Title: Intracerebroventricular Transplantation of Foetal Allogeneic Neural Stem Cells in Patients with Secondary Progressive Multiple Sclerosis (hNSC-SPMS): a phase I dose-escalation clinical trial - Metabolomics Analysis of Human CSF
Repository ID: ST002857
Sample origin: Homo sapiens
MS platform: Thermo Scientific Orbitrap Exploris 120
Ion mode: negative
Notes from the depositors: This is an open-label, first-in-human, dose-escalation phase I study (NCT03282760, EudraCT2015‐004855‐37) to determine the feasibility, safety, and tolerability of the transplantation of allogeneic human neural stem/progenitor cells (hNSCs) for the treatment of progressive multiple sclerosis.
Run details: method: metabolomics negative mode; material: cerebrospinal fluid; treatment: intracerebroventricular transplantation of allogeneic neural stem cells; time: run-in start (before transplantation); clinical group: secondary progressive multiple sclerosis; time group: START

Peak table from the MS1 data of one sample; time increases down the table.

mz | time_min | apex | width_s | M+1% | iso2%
620.968 | 0.73 | 6.4e5 | 5 | - | -
700.954 | 0.73 | 5.9e5 | 6 | - | -
398.987 | 0.73 | 3.8e5 | 6 | - | -
912.951 | 0.73 | 3.7e5 | 2 | - | -
854.909 | 0.73 | 3.2e5 | 6 | - | -
778.934 | 0.73 | 3.0e5 | 5 | - | -
546.979 | 0.73 | 2.6e5 | 5 | - | -
763.966 | 0.73 | 2.5e5 | 6 | - | -
531.957 | 0.73 | 2.4e5 | 2 | - | -
658.955 | 0.73 | 2.3e5 | 7 | - | -
734.442 | 0.73 | 2.2e5 | 6 | - | -
594.948 | 0.73 | 2.0e5 | 2 | - | -
686.937 | 0.73 | 1.7e5 | 2 | - | -
717.966 | 0.73 | 1.7e5 | 2 | - | -
840.912 | 0.73 | 1.2e5 | 3 | - | -
303.005 | 0.73 | 9.3e5 | 5 | - | -
673.950 | 0.73 | 5.9e5 | 6 | - | -
553.988 | 0.73 | 5.0e5 | 2 | - | -
524.996 | 0.73 | 4.9e5 | 7 | - | -
570.942 | 0.73 | 4.5e5 | 5 | - | -
714.952 | 0.73 | 4.4e5 | 6 | 52 | -
370.992 | 0.73 | 3.2e5 | 5 | - | -
708.941 | 0.73 | 3.0e5 | 5 | - | -
909.926 | 0.73 | 2.7e5 | 5 | - | -
669.479 | 0.73 | 2.6e5 | 6 | - | -
755.953 | 0.73 | 2.4e5 | 6 | - | -
483.966 | 0.73 | 2.1e5 | 6 | - | -
794.910 | 0.73 | 2.0e5 | 5 | - | -
645.936 | 0.73 | 1.5e5 | 4 | - | -
730.895 | 0.73 | 1.5e5 | 3 | - | -
152.978 | 0.73 | 1.2e5 | 2 | - | -
346.019 | 0.74 | 1.1e6 | 7 | - | -
720.950 | 0.74 | 9.6e5 | 6 | - | -
91.022 | 0.74 | 9.6e5 | 5 | - | -
75.009 | 0.74 | 8.5e5 | 6 | - | -
802.953 | 0.74 | 8.3e5 | 6 | 39 | -
508.964 | 0.74 | 6.9e5 | 7 | - | -
666.942 | 0.74 | 6.8e5 | 6 | - | -
599.962 | 0.74 | 6.6e5 | 6 | - | -
632.949 | 0.74 | 6.2e5 | 6 | 32 | -
